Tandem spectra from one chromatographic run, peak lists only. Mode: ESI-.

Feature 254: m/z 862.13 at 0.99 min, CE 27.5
Ion m/z    Intensity
=====================
341.01     11
424.90     4
503.04     22
545.26     13
587.17     17
604.77     17
647.12     8
665.04     100
763.22     8

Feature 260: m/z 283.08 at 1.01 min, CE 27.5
Ion m/z    Intensity
=====================
150.94     100

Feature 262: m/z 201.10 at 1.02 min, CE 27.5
Ion m/z    Intensity
=====================
156.00     100

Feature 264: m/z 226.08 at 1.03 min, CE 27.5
Ion m/z    Intensity
=====================
88.98      8
109.96     6
127.92     5
146.04     38
154.05     28
163.89     11
165.07     17
182.02     23
207.97     100

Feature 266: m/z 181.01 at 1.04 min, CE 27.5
Ion m/z    Intensity
=====================
122.05     5
136.89     5
137.92     68
138.99     3
181.03     100

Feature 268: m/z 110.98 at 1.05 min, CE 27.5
Ion m/z    Intensity
=====================
110.95     100

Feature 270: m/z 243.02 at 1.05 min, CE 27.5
Ion m/z    Intensity
=====================
152.93     100
183.08     18

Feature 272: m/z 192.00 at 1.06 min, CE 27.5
Ion m/z    Intensity
=====================
148.02     100

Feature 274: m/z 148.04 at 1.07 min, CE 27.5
Ion m/z    Intensity
=====================
118.99     3
119.97     3
128.99     1
130.07     1
147.92     100

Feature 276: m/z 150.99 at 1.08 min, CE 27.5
Ion m/z    Intensity
=====================
50.14      18
99.99      27
150.96     100

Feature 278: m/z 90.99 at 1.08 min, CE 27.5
Ion m/z    Intensity
=====================
58.90      7
70.89      9
88.95      4
90.87      100

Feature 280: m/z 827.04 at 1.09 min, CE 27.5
Ion m/z    Intensity
=====================
323.15     100
502.78     36
545.23     20
587.08     42
605.05     10
664.99     73
707.26     23
749.19     24
766.86     13

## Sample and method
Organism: Rattus norvegicus
Instrument: Thermo Q Exactive Orbitrap
This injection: method: negative mode, reversed phase C18-PFP; material: brain tissue; chromatography: Reversed phase; ACE Excel 2 C18-PFP (100 x 2.1mm, 2um)
Data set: Cocaine administration and withdrawal
